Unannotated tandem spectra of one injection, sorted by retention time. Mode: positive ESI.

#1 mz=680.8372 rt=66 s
| m/z | rel. int. |
|---|---|
| 70.0650 | 4 |
| 110.0713 | 5 |
| 155.0924 | 4 |
| 210.0793 | 9 |
| 217.1179 | 24 |
| 235.1189 | 5 |
| 244.1298 | 5 |
| 266.1244 | 10 |
| 314.1708 | 56 |
| 315.1736 | 10 |
| 363.1779 | 8 |
| 419.7207 | 4 |
| 573.3138 | 3 |
| 576.2995 | 100 |
| 576.8016 | 58 |
| 577.3031 | 17 |
| 577.8032 | 3 |
| 678.3176 | 4 |

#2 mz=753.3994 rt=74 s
| m/z | rel. int. |
|---|---|
| 86.0596 | 16 |
| 88.0756 | 10 |
| 105.1022 | 18 |
| 113.0710 | 5 |
| 114.0555 | 7 |
| 131.0817 | 16 |
| 263.1710 | 12 |
| 332.1924 | 6 |
| 350.2011 | 10 |
| 481.2261 | 10 |
| 753.3981 | 100 |

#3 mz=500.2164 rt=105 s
| m/z | rel. int. |
|---|---|
| 70.0645 | 3 |
| 72.0809 | 2 |
| 84.0802 | 2 |
| 86.0600 | 4 |
| 89.1068 | 1 |
| 114.0536 | 2 |
| 123.0659 | 3 |
| 129.1019 | 2 |
| 131.0810 | 3 |
| 230.1154 | 2 |
| 245.1030 | 2 |
| 261.0973 | 3 |
| 261.1237 | 6 |
| 275.1140 | 2 |
| 291.1443 | 100 |
| 292.1481 | 14 |
| 369.2046 | 15 |
| 369.7063 | 5 |

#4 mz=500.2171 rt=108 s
| m/z | rel. int. |
|---|---|
| 70.0643 | 3 |
| 72.0800 | 2 |
| 86.0600 | 3 |
| 89.1071 | 2 |
| 97.1010 | 2 |
| 114.0547 | 2 |
| 123.0664 | 3 |
| 131.0817 | 4 |
| 230.1163 | 2 |
| 245.1042 | 2 |
| 261.0985 | 3 |
| 261.1235 | 7 |
| 275.1149 | 2 |
| 291.1451 | 100 |
| 292.1481 | 14 |
| 369.2061 | 18 |
| 369.7069 | 6 |
| 370.2082 | 3 |

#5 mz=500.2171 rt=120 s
| m/z | rel. int. |
|---|---|
| 70.0649 | 3 |
| 86.0601 | 3 |
| 123.0660 | 3 |
| 131.0812 | 3 |
| 230.1160 | 3 |
| 261.1220 | 5 |
| 291.1450 | 100 |
| 292.1489 | 15 |
| 369.2045 | 12 |
| 369.7049 | 6 |

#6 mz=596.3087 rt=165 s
| m/z | rel. int. |
|---|---|
| 70.0648 | 17 |
| 131.0820 | 5 |
| 215.1388 | 100 |
| 216.1405 | 10 |
| 334.2076 | 7 |
| 455.2129 | 37 |
| 465.2295 | 7 |

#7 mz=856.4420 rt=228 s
| m/z | rel. int. |
|---|---|
| 155.0818 | 13 |
| 186.1241 | 16 |
| 213.1607 | 4 |
| 214.1190 | 8 |
| 247.1304 | 5 |
| 256.1299 | 8 |
| 284.1248 | 94 |
| 285.1285 | 11 |
| 300.1557 | 5 |
| 369.2144 | 26 |
| 370.2169 | 5 |
| 397.2094 | 51 |
| 398.2134 | 10 |
| 468.2832 | 6 |
| 496.2785 | 12 |
| 643.3323 | 14 |
| 644.3347 | 4 |
| 856.4411 | 100 |

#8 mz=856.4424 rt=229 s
| m/z | rel. int. |
|---|---|
| 155.0819 | 12 |
| 186.1244 | 15 |
| 213.1598 | 4 |
| 214.1189 | 9 |
| 247.1296 | 5 |
| 256.1299 | 7 |
| 284.1248 | 97 |
| 285.1276 | 13 |
| 300.1567 | 6 |
| 369.2144 | 30 |
| 370.2180 | 5 |
| 397.2092 | 52 |
| 398.2127 | 10 |
| 468.2835 | 6 |
| 496.2776 | 14 |
| 643.3317 | 15 |
| 644.3322 | 4 |
| 856.4420 | 100 |

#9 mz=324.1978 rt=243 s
| m/z | rel. int. |
|---|---|
| 70.0675 | 40 |
| 86.0994 | 20 |
| 107.0025 | 3 |
| 110.0754 | 43 |
| 116.0748 | 100 |
| 117.0776 | 5 |
| 136.0915 | 11 |
| 138.0713 | 4 |
| 166.0671 | 16 |
| 181.1151 | 19 |
| 192.0835 | 18 |
| 195.0688 | 7 |
| 196.1333 | 9 |
| 209.1107 | 43 |
| 210.1144 | 4 |
| 233.1479 | 4 |
| 261.1442 | 3 |
| 322.1982 | 26 |

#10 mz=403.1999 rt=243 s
| m/z | rel. int. |
|---|---|
| 70.0674 | 100 |
| 72.0830 | 38 |
| 84.0472 | 32 |
| 86.0996 | 22 |
| 101.0751 | 21 |
| 104.0565 | 36 |
| 110.0754 | 38 |
| 115.0907 | 26 |
| 116.0748 | 62 |
| 118.0902 | 47 |
| 120.0851 | 39 |
| 129.1071 | 18 |
| 205.1256 | 83 |
| 206.1069 | 24 |
| 212.1480 | 21 |
| 251.1307 | 62 |
| 279.1263 | 26 |
| 323.1828 | 34 |

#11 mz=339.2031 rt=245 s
| m/z | rel. int. |
|---|---|
| 70.0699 | 46 |
| 86.1025 | 27 |
| 110.0787 | 37 |
| 116.0788 | 100 |
| 117.0817 | 3 |
| 120.0893 | 7 |
| 122.0795 | 5 |
| 138.0756 | 5 |
| 166.0729 | 13 |
| 167.1046 | 12 |
| 195.1019 | 11 |
| 211.1429 | 13 |
| 213.1028 | 4 |
| 222.1030 | 7 |
| 233.1562 | 6 |
| 239.1317 | 34 |
| 240.1342 | 4 |
| 243.1510 | 5 |

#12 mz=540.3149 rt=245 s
| m/z | rel. int. |
|---|---|
| 70.0698 | 27 |
| 84.0866 | 5 |
| 86.1023 | 13 |
| 129.1115 | 8 |
| 147.0867 | 25 |
| 169.1457 | 6 |
| 183.1627 | 5 |
| 185.1778 | 6 |
| 200.1536 | 17 |
| 203.0984 | 8 |
| 211.1586 | 5 |
| 215.1541 | 31 |
| 226.1710 | 19 |
| 227.1197 | 6 |
| 228.1505 | 10 |
| 244.1463 | 100 |
| 245.1487 | 13 |
| 434.2709 | 7 |

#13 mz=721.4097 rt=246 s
| m/z | rel. int. |
|---|---|
| 70.0701 | 29 |
| 72.0858 | 54 |
| 86.0661 | 77 |
| 89.1137 | 66 |
| 113.0790 | 34 |
| 114.0631 | 37 |
| 131.0907 | 86 |
| 215.2275 | 30 |
| 218.1288 | 28 |
| 226.1349 | 26 |
| 229.1769 | 26 |
| 244.1105 | 23 |
| 244.1464 | 26 |
| 247.1944 | 99 |
| 257.2046 | 40 |
| 315.1892 | 67 |
| 334.2325 | 100 |
| 465.2637 | 83 |

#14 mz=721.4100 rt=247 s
| m/z | rel. int. |
|---|---|
| 70.0700 | 34 |
| 72.0856 | 64 |
| 86.0659 | 85 |
| 89.1133 | 62 |
| 113.0787 | 37 |
| 114.0628 | 28 |
| 131.0908 | 93 |
| 215.2275 | 26 |
| 218.1290 | 30 |
| 226.1355 | 27 |
| 229.1780 | 26 |
| 244.1106 | 23 |
| 244.1465 | 22 |
| 247.1941 | 100 |
| 257.2044 | 38 |
| 315.1882 | 57 |
| 334.2321 | 95 |
| 465.2630 | 77 |

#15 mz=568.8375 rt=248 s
| m/z | rel. int. |
|---|---|
| 70.0699 | 22 |
| 84.0867 | 3 |
| 86.1022 | 8 |
| 115.0946 | 3 |
| 129.1114 | 7 |
| 133.0699 | 5 |
| 183.1617 | 3 |
| 198.1379 | 3 |
| 213.1020 | 8 |
| 226.1346 | 18 |
| 228.1870 | 4 |
| 230.1296 | 100 |
| 231.1322 | 11 |
| 243.1561 | 4 |
| 329.2049 | 3 |
| 339.2262 | 8 |
| 468.2791 | 9 |
| 567.3159 | 3 |

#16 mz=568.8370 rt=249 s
| m/z | rel. int. |
|---|---|
| 70.0695 | 19 |
| 72.0853 | 3 |
| 86.1021 | 6 |
| 115.0937 | 3 |
| 129.1101 | 7 |
| 133.0692 | 4 |
| 183.1604 | 4 |
| 198.1377 | 3 |
| 213.1006 | 9 |
| 226.1327 | 18 |
| 228.1854 | 4 |
| 230.1278 | 100 |
| 231.1315 | 10 |
| 243.1509 | 3 |
| 244.1464 | 2 |
| 329.2025 | 3 |
| 339.2242 | 7 |
| 468.2742 | 8 |

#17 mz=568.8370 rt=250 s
| m/z | rel. int. |
|---|---|
| 70.0685 | 19 |
| 72.0844 | 3 |
| 86.1005 | 5 |
| 115.0930 | 2 |
| 129.1086 | 6 |
| 133.0677 | 5 |
| 183.1578 | 2 |
| 198.1335 | 3 |
| 213.0981 | 9 |
| 226.1301 | 16 |
| 227.1325 | 2 |
| 228.1819 | 4 |
| 230.1246 | 100 |
| 231.1277 | 10 |
| 243.1492 | 2 |
| 329.1977 | 3 |
| 339.2190 | 8 |
| 468.2688 | 9 |

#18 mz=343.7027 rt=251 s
| m/z | rel. int. |
|---|---|
| 70.0674 | 100 |
| 71.0708 | 5 |
| 112.0908 | 22 |
| 120.0850 | 7 |
| 127.0911 | 10 |
| 142.1022 | 7 |
| 155.0870 | 10 |
| 156.0999 | 6 |
| 157.1138 | 6 |
| 169.1144 | 25 |
| 186.1413 | 13 |
| 197.1103 | 11 |
| 214.1376 | 32 |
| 217.1414 | 6 |
| 229.1626 | 77 |
| 230.1657 | 9 |
| 278.1653 | 7 |
| 311.1933 | 5 |

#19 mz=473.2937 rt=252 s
| m/z | rel. int. |
|---|---|
| 70.0673 | 71 |
| 86.0993 | 70 |
| 104.0566 | 7 |
| 110.0747 | 6 |
| 120.0851 | 20 |
| 129.1071 | 9 |
| 183.1564 | 15 |
| 211.1523 | 7 |
| 215.1467 | 18 |
| 217.1416 | 20 |
| 229.1631 | 100 |
| 230.1666 | 10 |
| 231.1786 | 26 |
| 243.1422 | 26 |
| 245.1371 | 13 |
| 356.2304 | 14 |
| 360.2064 | 6 |
| 473.2929 | 54 |

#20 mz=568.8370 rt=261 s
| m/z | rel. int. |
|---|---|
| 70.0653 | 17 |
| 72.0811 | 2 |
| 86.0968 | 3 |
| 129.1028 | 6 |
| 133.0613 | 5 |
| 198.1249 | 3 |
| 213.0879 | 9 |
| 226.1197 | 19 |
| 227.1227 | 2 |
| 228.1715 | 4 |
| 230.1143 | 100 |
| 231.1171 | 11 |
| 243.1371 | 3 |
| 329.1829 | 4 |
| 339.2042 | 10 |
| 468.2472 | 15 |
| 469.2503 | 3 |
| 568.8391 | 42 |

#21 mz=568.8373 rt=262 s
| m/z | rel. int. |
|---|---|
| 70.0654 | 18 |
| 72.0811 | 3 |
| 86.0969 | 3 |
| 129.1030 | 6 |
| 133.0615 | 5 |
| 198.1252 | 3 |
| 213.0884 | 9 |
| 226.1199 | 19 |
| 227.1229 | 2 |
| 228.1717 | 4 |
| 230.1146 | 100 |
| 231.1177 | 11 |
| 243.1370 | 3 |
| 329.1836 | 4 |
| 339.2046 | 10 |
| 468.2481 | 15 |
| 469.2513 | 4 |
| 568.8400 | 41 |

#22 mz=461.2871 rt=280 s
| m/z | rel. int. |
|---|---|
| 70.0652 | 6 |
| 83.0608 | 3 |
| 86.0968 | 4 |
| 110.0717 | 100 |
| 111.0744 | 5 |
| 138.0666 | 6 |
| 178.1346 | 29 |
| 179.1383 | 3 |
| 183.1494 | 4 |
| 206.1291 | 3 |
| 223.1565 | 38 |
| 224.1601 | 5 |
| 251.1512 | 50 |
| 252.1544 | 5 |
| 330.1942 | 3 |
| 348.2034 | 2 |
| 433.2934 | 7 |
| 461.2884 | 49 |

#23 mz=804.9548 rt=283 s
| m/z | rel. int. |
|---|---|
| 70.0653 | 3 |
| 120.0814 | 3 |
| 127.0874 | 4 |
| 155.0822 | 14 |
| 215.1409 | 3 |
| 228.1358 | 3 |
| 229.1557 | 100 |
| 230.1591 | 13 |
| 245.1192 | 2 |
| 302.1512 | 9 |
| 308.1985 | 5 |
| 376.2251 | 6 |
| 399.2041 | 3 |
| 409.2467 | 3 |
| 530.2990 | 71 |
| 531.3021 | 22 |
| 532.3056 | 4 |
| 638.3522 | 3 |

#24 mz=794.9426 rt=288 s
| m/z | rel. int. |
|---|---|
| 70.0649 | 3 |
| 120.0808 | 3 |
| 127.0871 | 4 |
| 155.0823 | 13 |
| 156.0857 | 1 |
| 229.1552 | 100 |
| 230.1581 | 13 |
| 231.1613 | 1 |
| 274.1561 | 2 |
| 284.1404 | 2 |
| 302.1504 | 9 |
| 303.1552 | 2 |
| 376.2245 | 6 |
| 377.2261 | 1 |
| 399.2046 | 3 |
| 530.2988 | 61 |
| 531.3022 | 19 |
| 532.3049 | 3 |

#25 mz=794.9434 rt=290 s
| m/z | rel. int. |
|---|---|
| 70.0651 | 3 |
| 120.0812 | 3 |
| 127.0870 | 4 |
| 155.0818 | 13 |
| 229.1553 | 100 |
| 230.1583 | 12 |
| 231.1605 | 1 |
| 245.1291 | 1 |
| 274.1564 | 3 |
| 284.1414 | 2 |
| 302.1509 | 9 |
| 303.1542 | 2 |
| 376.2245 | 6 |
| 377.2278 | 2 |
| 399.2038 | 2 |
| 530.2986 | 63 |
| 531.3023 | 19 |
| 532.3045 | 3 |

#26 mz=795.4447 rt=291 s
| m/z | rel. int. |
|---|---|
| 70.0654 | 3 |
| 120.0811 | 2 |
| 127.0868 | 4 |
| 155.0821 | 13 |
| 229.1555 | 100 |
| 230.1590 | 13 |
| 231.1607 | 1 |
| 245.1296 | 1 |
| 274.1562 | 3 |
| 284.1410 | 1 |
| 302.1513 | 8 |
| 303.1539 | 2 |
| 376.2255 | 6 |
| 377.2266 | 2 |
| 399.2047 | 3 |
| 530.2988 | 61 |
| 531.3022 | 18 |
| 532.3051 | 4 |

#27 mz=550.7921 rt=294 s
| m/z | rel. int. |
|---|---|
| 70.0653 | 34 |
| 133.0610 | 5 |
| 136.0764 | 19 |
| 155.0817 | 12 |
| 183.1494 | 12 |
| 213.0873 | 10 |
| 217.1346 | 10 |
| 229.1564 | 7 |
| 230.1143 | 100 |
| 231.1173 | 8 |
| 235.1443 | 13 |
| 245.1304 | 10 |
| 252.1356 | 6 |
| 263.1406 | 9 |
| 337.2249 | 12 |
| 419.7261 | 6 |
| 439.1976 | 6 |
| 550.7906 | 12 |

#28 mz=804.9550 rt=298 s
| m/z | rel. int. |
|---|---|
| 70.0651 | 4 |
| 120.0810 | 3 |
| 127.0870 | 4 |
| 155.0816 | 15 |
| 215.1394 | 3 |
| 229.1553 | 100 |
| 230.1585 | 12 |
| 245.1281 | 3 |
| 274.1556 | 2 |
| 302.1507 | 10 |
| 308.1988 | 4 |
| 376.2253 | 6 |
| 399.2041 | 3 |
| 409.2460 | 3 |
| 530.2989 | 80 |
| 531.3021 | 24 |
| 532.3033 | 4 |
| 638.3497 | 3 |

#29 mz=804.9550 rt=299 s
| m/z | rel. int. |
|---|---|
| 70.0649 | 4 |
| 120.0812 | 3 |
| 127.0866 | 4 |
| 155.0814 | 15 |
| 215.1391 | 2 |
| 228.1361 | 2 |
| 229.1551 | 100 |
| 230.1585 | 12 |
| 245.1252 | 3 |
| 274.1552 | 3 |
| 284.1407 | 2 |
| 302.1514 | 9 |
| 308.1981 | 4 |
| 376.2240 | 6 |
| 530.2981 | 77 |
| 531.3022 | 23 |
| 532.3049 | 4 |
| 638.3513 | 3 |

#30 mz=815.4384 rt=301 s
| m/z | rel. int. |
|---|---|
| 70.0648 | 5 |
| 120.0807 | 4 |
| 127.0878 | 4 |
| 155.0819 | 17 |
| 217.1357 | 5 |
| 229.1554 | 100 |
| 230.1133 | 9 |
| 230.1582 | 12 |
| 245.1292 | 5 |
| 302.1519 | 10 |
| 337.2246 | 6 |
| 365.2200 | 10 |
| 376.2245 | 7 |
| 399.2028 | 4 |
| 530.2983 | 67 |
| 531.3035 | 20 |
| 532.3070 | 4 |
| 594.3273 | 10 |

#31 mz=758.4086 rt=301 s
| m/z | rel. int. |
|---|---|
| 70.0653 | 29 |
| 171.1138 | 7 |
| 199.1087 | 25 |
| 217.1346 | 38 |
| 218.1378 | 5 |
| 227.1038 | 57 |
| 228.1069 | 6 |
| 229.1193 | 17 |
| 245.1295 | 21 |
| 247.1302 | 11 |
| 268.1668 | 11 |
| 326.1729 | 7 |
| 344.1835 | 100 |
| 345.1864 | 18 |
| 491.2532 | 7 |
| 588.3055 | 19 |
| 589.3087 | 6 |
| 758.4124 | 90 |

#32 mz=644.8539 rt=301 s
| m/z | rel. int. |
|---|---|
| 70.0653 | 22 |
| 120.0816 | 10 |
| 127.0873 | 9 |
| 155.0823 | 24 |
| 199.1089 | 8 |
| 217.1345 | 18 |
| 227.1040 | 21 |
| 229.1191 | 6 |
| 229.1559 | 100 |
| 230.1591 | 14 |
| 245.1297 | 12 |
| 268.1674 | 6 |
| 302.1511 | 7 |
| 344.1836 | 53 |
| 345.1863 | 8 |
| 530.2997 | 66 |
| 531.3024 | 20 |
| 588.3041 | 7 |

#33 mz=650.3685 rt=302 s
| m/z | rel. int. |
|---|---|
| 70.0653 | 20 |
| 72.0813 | 3 |
| 86.0968 | 4 |
| 129.1029 | 5 |
| 133.0613 | 8 |
| 213.0878 | 9 |
| 226.1197 | 13 |
| 230.1148 | 100 |
| 231.1179 | 10 |
| 243.1399 | 3 |
| 244.1310 | 4 |
| 292.1670 | 5 |
| 329.1852 | 4 |
| 339.2040 | 8 |
| 391.2366 | 5 |
| 468.2474 | 8 |
| 581.3317 | 3 |
| 650.3711 | 80 |

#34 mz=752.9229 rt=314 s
| m/z | rel. int. |
|---|---|
| 70.0651 | 14 |
| 173.1281 | 6 |
| 215.1390 | 100 |
| 216.1417 | 12 |
| 226.1186 | 18 |
| 230.1130 | 8 |
| 316.1869 | 12 |
| 340.1617 | 33 |
| 341.1654 | 5 |
| 360.1922 | 9 |
| 425.2508 | 6 |
| 453.2453 | 19 |
| 454.2479 | 5 |
| 638.3490 | 8 |
| 653.3607 | 59 |
| 654.3630 | 18 |
| 751.3892 | 6 |
| 752.9196 | 44 |

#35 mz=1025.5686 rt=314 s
| m/z | rel. int. |
|---|---|
| 199.1438 | 4 |
| 245.1132 | 10 |
| 342.1806 | 14 |
| 355.1612 | 6 |
| 427.2709 | 5 |
| 455.2651 | 20 |
| 456.2688 | 5 |
| 472.2913 | 6 |
| 486.2709 | 6 |
| 555.3297 | 5 |
| 583.3238 | 40 |
| 584.3268 | 13 |
| 682.3920 | 5 |
| 781.4598 | 9 |
| 827.4286 | 39 |
| 828.4315 | 16 |
| 829.4348 | 4 |
| 1025.5647 | 100 |

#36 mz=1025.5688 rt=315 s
| m/z | rel. int. |
|---|---|
| 245.1139 | 11 |
| 342.1812 | 16 |
| 355.1611 | 6 |
| 427.2705 | 4 |
| 455.2654 | 20 |
| 456.2680 | 5 |
| 472.2917 | 6 |
| 486.2706 | 6 |
| 555.3302 | 5 |
| 583.3237 | 41 |
| 584.3273 | 14 |
| 682.3918 | 5 |
| 781.4597 | 9 |
| 782.4612 | 4 |
| 827.4285 | 38 |
| 828.4320 | 17 |
| 829.4333 | 4 |
| 1025.5642 | 100 |

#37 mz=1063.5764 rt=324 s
| m/z | rel. int. |
|---|---|
| 230.1141 | 3 |
| 365.2192 | 7 |
| 373.1715 | 4 |
| 583.3238 | 4 |
| 594.3248 | 20 |
| 595.3287 | 7 |
| 781.4600 | 10 |
| 782.4623 | 6 |
| 827.4293 | 21 |
| 828.4316 | 9 |
| 838.4474 | 6 |
| 1025.5653 | 100 |
| 1026.5679 | 56 |
| 1027.5724 | 16 |
| 1028.5725 | 5 |

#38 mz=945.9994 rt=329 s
| m/z | rel. int. |
|---|---|
| 229.1542 | 11 |
| 230.1144 | 6 |
| 245.1286 | 6 |
| 261.1228 | 5 |
| 286.1766 | 8 |
| 337.2253 | 7 |
| 365.2188 | 16 |
| 383.2296 | 38 |
| 384.2322 | 8 |
| 440.2509 | 33 |
| 441.2545 | 7 |
| 594.3235 | 21 |
| 595.3301 | 7 |
| 684.3723 | 7 |
| 790.4122 | 100 |
| 791.4153 | 45 |
| 792.4174 | 13 |
| 838.4421 | 6 |

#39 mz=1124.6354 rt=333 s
| m/z | rel. int. |
|---|---|
| 342.1809 | 10 |
| 344.1815 | 11 |
| 454.2305 | 4 |
| 455.2651 | 11 |
| 456.2695 | 3 |
| 472.2404 | 5 |
| 472.2923 | 3 |
| 555.3308 | 3 |
| 583.3239 | 27 |
| 584.3265 | 9 |
| 653.4028 | 4 |
| 682.3936 | 3 |
| 781.4603 | 13 |
| 782.4647 | 6 |
| 926.4965 | 33 |
| 927.5007 | 19 |
| 928.5011 | 4 |
| 1124.6338 | 100 |

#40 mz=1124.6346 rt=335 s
| m/z | rel. int. |
|---|---|
| 342.1814 | 10 |
| 344.1816 | 11 |
| 454.2296 | 4 |
| 455.2662 | 10 |
| 456.2679 | 3 |
| 472.2405 | 5 |
| 472.2913 | 3 |
| 555.3310 | 3 |
| 583.3250 | 29 |
| 584.3278 | 9 |
| 653.4024 | 4 |
| 682.3927 | 3 |
| 781.4603 | 14 |
| 782.4644 | 6 |
| 926.4963 | 36 |
| 927.4993 | 18 |
| 928.5029 | 5 |
| 1124.6333 | 100 |

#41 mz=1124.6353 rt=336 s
| m/z | rel. int. |
|---|---|
| 342.1814 | 9 |
| 344.1814 | 10 |
| 454.2291 | 4 |
| 455.2653 | 10 |
| 472.2397 | 5 |
| 472.2897 | 3 |
| 486.2706 | 3 |
| 555.3324 | 3 |
| 583.3240 | 31 |
| 584.3268 | 10 |
| 653.4017 | 4 |
| 682.3928 | 3 |
| 781.4602 | 14 |
| 782.4633 | 6 |
| 926.4970 | 38 |
| 927.5005 | 20 |
| 928.5026 | 4 |
| 1124.6348 | 100 |

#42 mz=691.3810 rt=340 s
| m/z | rel. int. |
|---|---|
| 70.0652 | 18 |
| 129.1024 | 4 |
| 147.0769 | 21 |
| 167.0820 | 4 |
| 185.0918 | 7 |
| 217.1346 | 10 |
| 226.1561 | 10 |
| 227.1029 | 6 |
| 229.1559 | 22 |
| 230.1589 | 5 |
| 233.0962 | 9 |
| 244.1299 | 100 |
| 245.1320 | 18 |
| 261.0916 | 6 |
| 440.2520 | 4 |
| 688.8373 | 7 |
| 689.3344 | 4 |
| 691.3823 | 61 |

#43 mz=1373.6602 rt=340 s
| m/z | rel. int. |
|---|---|
| 229.1551 | 1 |
| 440.2518 | 12 |
| 441.2546 | 2 |
| 553.3367 | 1 |
| 755.3958 | 1 |
| 916.4064 | 1 |
| 934.4164 | 11 |
| 935.4210 | 4 |
| 936.4247 | 1 |
| 1145.5107 | 1 |
| 1373.6608 | 100 |

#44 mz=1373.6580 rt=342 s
| m/z | rel. int. |
|---|---|
| 229.1555 | 1 |
| 440.2512 | 12 |
| 441.2554 | 2 |
| 553.3359 | 2 |
| 934.4149 | 9 |
| 935.4173 | 4 |
| 1145.5082 | 1 |
| 1373.6594 | 100 |

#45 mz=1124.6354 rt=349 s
| m/z | rel. int. |
|---|---|
| 342.1819 | 12 |
| 344.1822 | 14 |
| 454.2300 | 6 |
| 455.2658 | 16 |
| 472.2405 | 8 |
| 472.2923 | 5 |
| 555.3315 | 5 |
| 583.3254 | 55 |
| 584.3281 | 18 |
| 585.3313 | 4 |
| 653.4042 | 7 |
| 682.3941 | 7 |
| 781.4630 | 26 |
| 782.4659 | 11 |
| 926.5001 | 48 |
| 927.5026 | 25 |
| 928.5052 | 7 |
| 1124.6362 | 100 |

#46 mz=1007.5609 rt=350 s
| m/z | rel. int. |
|---|---|
| 217.1335 | 4 |
| 229.1546 | 10 |
| 245.1282 | 6 |
| 263.1399 | 4 |
| 286.1775 | 4 |
| 360.1942 | 5 |
| 383.2293 | 86 |
| 384.2325 | 17 |
| 583.3239 | 6 |
| 627.3497 | 22 |
| 628.3531 | 9 |
| 781.4594 | 9 |
| 782.4666 | 4 |
| 889.4811 | 100 |
| 890.4854 | 51 |
| 891.4881 | 14 |
| 926.4966 | 18 |
| 927.4986 | 8 |

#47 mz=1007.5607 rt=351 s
| m/z | rel. int. |
|---|---|
| 229.1544 | 11 |
| 245.1288 | 7 |
| 263.1390 | 4 |
| 344.1834 | 5 |
| 360.1920 | 6 |
| 383.2295 | 96 |
| 384.2314 | 20 |
| 399.2035 | 5 |
| 583.3279 | 7 |
| 627.3513 | 24 |
| 628.3542 | 9 |
| 781.4609 | 8 |
| 782.4625 | 5 |
| 889.4814 | 100 |
| 890.4847 | 55 |
| 891.4870 | 15 |
| 926.4971 | 19 |
| 927.5004 | 10 |

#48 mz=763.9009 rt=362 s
| m/z | rel. int. |
|---|---|
| 70.0650 | 13 |
| 147.0768 | 13 |
| 183.1494 | 5 |
| 229.1546 | 9 |
| 230.1151 | 5 |
| 244.1294 | 100 |
| 245.1327 | 14 |
| 263.1391 | 5 |
| 337.2248 | 7 |
| 763.9014 | 39 |

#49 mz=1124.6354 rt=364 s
| m/z | rel. int. |
|---|---|
| 342.1819 | 12 |
| 344.1827 | 13 |
| 454.2299 | 6 |
| 455.2660 | 15 |
| 456.2698 | 4 |
| 472.2410 | 8 |
| 472.2924 | 5 |
| 555.3320 | 5 |
| 583.3255 | 55 |
| 584.3284 | 18 |
| 653.4039 | 7 |
| 682.3945 | 7 |
| 781.4629 | 27 |
| 782.4659 | 11 |
| 926.5002 | 49 |
| 927.5029 | 24 |
| 928.5049 | 7 |
| 1124.6371 | 100 |

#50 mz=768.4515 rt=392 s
| m/z | rel. int. |
|---|---|
| 70.0648 | 14 |
| 86.0963 | 5 |
| 116.0704 | 10 |
| 173.1290 | 7 |
| 183.1486 | 10 |
| 211.1451 | 12 |
| 217.1341 | 6 |
| 226.1184 | 14 |
| 229.1550 | 13 |
| 263.1392 | 7 |
| 326.2073 | 7 |
| 340.1614 | 14 |
| 453.2462 | 8 |
| 473.2769 | 13 |
| 768.4510 | 100 |

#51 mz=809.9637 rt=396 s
| m/z | rel. int. |
|---|---|
| 70.0650 | 10 |
| 116.0704 | 5 |
| 200.1393 | 3 |
| 215.1395 | 11 |
| 229.1541 | 7 |
| 244.1286 | 6 |
| 255.1129 | 6 |
| 263.1400 | 23 |
| 264.1426 | 3 |
| 283.1091 | 4 |
| 326.2097 | 4 |
| 360.1928 | 100 |
| 361.1958 | 19 |
| 362.1969 | 3 |
| 459.2594 | 4 |
| 511.2560 | 4 |
| 544.3177 | 5 |
| 809.9625 | 24 |

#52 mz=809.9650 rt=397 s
| m/z | rel. int. |
|---|---|
| 70.0648 | 6 |
| 116.0709 | 4 |
| 200.1393 | 5 |
| 215.1386 | 11 |
| 228.1337 | 3 |
| 229.1555 | 8 |
| 244.1282 | 4 |
| 255.1130 | 7 |
| 263.1393 | 23 |
| 264.1416 | 3 |
| 283.1077 | 5 |
| 360.1920 | 100 |
| 361.1949 | 20 |
| 362.1981 | 3 |
| 459.2588 | 4 |
| 511.2556 | 4 |
| 544.3163 | 3 |
| 809.9638 | 27 |

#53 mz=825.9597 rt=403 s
| m/z | rel. int. |
|---|---|
| 70.0647 | 9 |
| 197.1281 | 9 |
| 199.1082 | 11 |
| 227.1026 | 33 |
| 229.1180 | 7 |
| 230.1136 | 22 |
| 244.1287 | 9 |
| 296.1973 | 17 |
| 331.1614 | 18 |
| 344.1817 | 100 |
| 345.1851 | 17 |
| 395.2672 | 11 |
| 455.2667 | 9 |
| 583.3259 | 20 |
| 626.3513 | 9 |
| 725.4191 | 47 |
| 726.4221 | 17 |
| 825.9580 | 57 |

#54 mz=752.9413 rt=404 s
| m/z | rel. int. |
|---|---|
| 70.0652 | 13 |
| 72.0805 | 4 |
| 86.0970 | 5 |
| 183.1500 | 5 |
| 211.1449 | 7 |
| 229.1556 | 12 |
| 230.1140 | 9 |
| 244.1299 | 5 |
| 263.1399 | 31 |
| 264.1420 | 7 |
| 360.1928 | 100 |
| 361.1968 | 19 |
| 752.9425 | 21 |

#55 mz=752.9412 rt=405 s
| m/z | rel. int. |
|---|---|
| 70.0652 | 15 |
| 72.0810 | 4 |
| 116.0701 | 4 |
| 120.0796 | 4 |
| 183.1488 | 6 |
| 211.1454 | 6 |
| 229.1553 | 10 |
| 263.1399 | 27 |
| 264.1414 | 5 |
| 360.1920 | 100 |
| 361.1953 | 22 |
| 459.2598 | 5 |
| 752.9399 | 17 |

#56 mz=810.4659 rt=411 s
| m/z | rel. int. |
|---|---|
| 70.0648 | 4 |
| 72.0803 | 1 |
| 195.1120 | 2 |
| 197.1284 | 2 |
| 200.1394 | 4 |
| 215.1400 | 1 |
| 228.1344 | 3 |
| 229.1546 | 2 |
| 263.1390 | 24 |
| 264.1416 | 3 |
| 308.1978 | 2 |
| 360.1915 | 100 |
| 361.1950 | 21 |
| 362.1983 | 3 |
| 409.2433 | 1 |
| 459.2607 | 3 |
| 638.3493 | 2 |
| 810.4620 | 13 |

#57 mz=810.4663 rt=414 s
| m/z | rel. int. |
|---|---|
| 70.0648 | 5 |
| 72.0803 | 2 |
| 126.0555 | 2 |
| 195.1127 | 2 |
| 197.1277 | 2 |
| 200.1394 | 4 |
| 228.1346 | 3 |
| 229.1551 | 2 |
| 245.1160 | 2 |
| 263.1391 | 27 |
| 264.1427 | 4 |
| 308.1967 | 2 |
| 360.1919 | 100 |
| 361.1951 | 22 |
| 362.1974 | 3 |
| 459.2611 | 3 |
| 638.3531 | 2 |
| 810.4628 | 15 |

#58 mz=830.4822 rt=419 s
| m/z | rel. int. |
|---|---|
| 70.0648 | 5 |
| 86.0962 | 4 |
| 197.1300 | 4 |
| 229.1554 | 7 |
| 230.1156 | 4 |
| 244.1293 | 3 |
| 245.1139 | 100 |
| 246.1171 | 8 |
| 325.1884 | 7 |
| 424.2558 | 6 |
| 583.3242 | 7 |
| 827.4295 | 15 |
| 828.4336 | 8 |
| 830.4797 | 44 |

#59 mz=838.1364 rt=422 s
| m/z | rel. int. |
|---|---|
| 70.0649 | 8 |
| 101.0709 | 3 |
| 197.1292 | 4 |
| 226.1197 | 5 |
| 229.1546 | 5 |
| 245.1133 | 100 |
| 246.1165 | 12 |
| 296.1961 | 3 |
| 340.1611 | 7 |
| 342.1831 | 6 |
| 453.2463 | 6 |
| 455.2662 | 4 |
| 583.3237 | 8 |
| 653.3602 | 8 |
| 821.4161 | 3 |
| 827.4294 | 6 |
| 828.4307 | 3 |
| 838.1320 | 44 |

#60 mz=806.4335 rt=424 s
| m/z | rel. int. |
|---|---|
| 70.0647 | 16 |
| 155.0811 | 5 |
| 183.1487 | 7 |
| 211.1451 | 6 |
| 229.1547 | 5 |
| 230.1135 | 100 |
| 231.1176 | 9 |
| 244.1282 | 5 |
| 594.3250 | 7 |
| 611.3533 | 6 |
| 806.4316 | 37 |

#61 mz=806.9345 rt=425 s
| m/z | rel. int. |
|---|---|
| 70.0651 | 12 |
| 116.0704 | 3 |
| 133.0606 | 3 |
| 155.0814 | 5 |
| 183.1497 | 5 |
| 211.1444 | 3 |
| 213.0862 | 6 |
| 229.1557 | 4 |
| 230.1136 | 100 |
| 231.1168 | 10 |
| 302.1497 | 4 |
| 310.2120 | 3 |
| 337.2246 | 6 |
| 365.2184 | 5 |
| 594.3232 | 6 |
| 611.3561 | 9 |
| 806.9315 | 35 |

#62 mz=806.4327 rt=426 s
| m/z | rel. int. |
|---|---|
| 70.0646 | 13 |
| 133.0601 | 3 |
| 155.0811 | 3 |
| 183.1494 | 6 |
| 211.1444 | 3 |
| 213.0881 | 6 |
| 229.1547 | 4 |
| 230.1132 | 100 |
| 231.1161 | 11 |
| 302.1513 | 4 |
| 337.2254 | 5 |
| 365.2179 | 5 |
| 594.3248 | 5 |
| 611.3528 | 8 |
| 774.4209 | 4 |
| 806.4325 | 35 |

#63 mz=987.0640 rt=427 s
| m/z | rel. int. |
|---|---|
| 70.0648 | 4 |
| 148.0591 | 2 |
| 245.1132 | 100 |
| 246.1160 | 12 |
| 247.1172 | 3 |
| 342.1812 | 6 |
| 355.1616 | 4 |
| 373.1694 | 4 |
| 455.2666 | 4 |
| 583.3237 | 11 |
| 584.3253 | 3 |
| 827.4299 | 10 |
| 828.4371 | 5 |
| 984.4776 | 4 |
| 985.4843 | 6 |
| 987.0616 | 91 |

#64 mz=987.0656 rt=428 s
| m/z | rel. int. |
|---|---|
| 70.0645 | 4 |
| 245.1134 | 100 |
| 246.1165 | 13 |
| 342.1815 | 6 |
| 355.1624 | 4 |
| 373.1720 | 4 |
| 455.2658 | 4 |
| 583.3249 | 11 |
| 827.4285 | 9 |
| 828.4309 | 4 |
| 987.0615 | 86 |

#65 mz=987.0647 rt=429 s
| m/z | rel. int. |
|---|---|
| 70.0647 | 4 |
| 148.0607 | 3 |
| 245.1133 | 100 |
| 246.1169 | 10 |
| 342.1818 | 6 |
| 373.1723 | 4 |
| 455.2658 | 5 |
| 583.3254 | 9 |
| 584.3276 | 3 |
| 827.4283 | 8 |
| 828.4323 | 5 |
| 987.0602 | 86 |

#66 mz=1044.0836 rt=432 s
| m/z | rel. int. |
|---|---|
| 70.0645 | 3 |
| 245.1130 | 100 |
| 246.1165 | 11 |
| 342.1820 | 4 |
| 355.1609 | 4 |
| 356.1468 | 3 |
| 373.1714 | 4 |
| 455.2641 | 6 |
| 583.3240 | 9 |
| 584.3292 | 4 |
| 827.4294 | 13 |
| 828.4305 | 6 |
| 1044.0809 | 84 |

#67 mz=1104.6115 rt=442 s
| m/z | rel. int. |
|---|---|
| 200.1380 | 5 |
| 227.1034 | 6 |
| 228.1339 | 5 |
| 245.1147 | 5 |
| 344.1817 | 39 |
| 345.1852 | 6 |
| 926.4982 | 5 |
| 990.5450 | 26 |
| 991.0450 | 28 |
| 991.5464 | 13 |
| 992.0502 | 8 |
| 1093.1168 | 12 |
| 1093.6222 | 20 |
| 1094.1190 | 17 |
| 1094.6207 | 8 |
| 1101.1232 | 8 |
| 1104.6083 | 100 |

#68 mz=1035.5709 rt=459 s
| m/z | rel. int. |
|---|---|
| 229.1531 | 5 |
| 245.1133 | 93 |
| 246.1166 | 11 |
| 342.1832 | 5 |
| 344.1805 | 11 |
| 373.1719 | 5 |
| 409.2433 | 5 |
| 583.3229 | 11 |
| 827.4296 | 17 |
| 828.4302 | 8 |
| 1032.6100 | 10 |
| 1035.5717 | 100 |

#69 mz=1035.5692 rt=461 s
| m/z | rel. int. |
|---|---|
| 70.0648 | 3 |
| 229.1551 | 3 |
| 245.1132 | 100 |
| 246.1154 | 13 |
| 308.1957 | 5 |
| 342.1815 | 4 |
| 344.1806 | 5 |
| 373.1732 | 5 |
| 409.2455 | 5 |
| 455.2670 | 5 |
| 583.3241 | 15 |
| 638.3490 | 6 |
| 827.4309 | 18 |
| 828.4341 | 7 |
| 930.0170 | 8 |
| 930.5230 | 6 |
| 1032.6077 | 9 |
| 1035.5695 | 95 |

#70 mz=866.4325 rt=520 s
| m/z | rel. int. |
|---|---|
| 156.0760 | 7 |
| 171.0764 | 10 |
| 189.0868 | 6 |
| 242.1134 | 16 |
| 243.1104 | 9 |
| 260.1239 | 22 |
| 314.1451 | 10 |
| 379.1974 | 9 |
| 407.1933 | 9 |
| 866.4325 | 100 |

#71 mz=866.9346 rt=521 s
| m/z | rel. int. |
|---|---|
| 120.0806 | 6 |
| 156.0764 | 6 |
| 171.0757 | 9 |
| 189.0882 | 6 |
| 242.1128 | 19 |
| 243.1089 | 7 |
| 260.1249 | 22 |
| 314.1471 | 8 |
| 379.1972 | 6 |
| 407.1932 | 9 |
| 866.9334 | 100 |

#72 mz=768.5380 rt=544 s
| m/z | rel. int. |
|---|---|
| 376.2585 | 100 |
| 377.2608 | 20 |
| 378.2657 | 3 |
| 393.2846 | 38 |
| 394.2859 | 10 |
| 395.2305 | 3 |
| 398.2404 | 60 |

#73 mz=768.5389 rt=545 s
| m/z | rel. int. |
|---|---|
| 376.2587 | 100 |
| 377.2619 | 24 |
| 378.2665 | 2 |
| 393.2849 | 35 |
| 394.2872 | 9 |
| 395.2311 | 4 |
| 398.2405 | 61 |
| 582.8564 | 4 |
| 583.3577 | 3 |

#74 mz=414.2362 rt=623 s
| m/z | rel. int. |
|---|---|
| 107.0852 | 5 |
| 119.0852 | 100 |
| 329.1696 | 8 |
| 396.2256 | 15 |
| 414.2354 | 67 |

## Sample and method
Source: Burkholderia
Acquired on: impact
Preparation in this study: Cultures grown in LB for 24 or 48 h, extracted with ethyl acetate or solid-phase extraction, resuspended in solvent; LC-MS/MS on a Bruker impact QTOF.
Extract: solid-phase extraction
Time: 48 h
Medium: LB
Study: Burkholderia trimethoprim LB
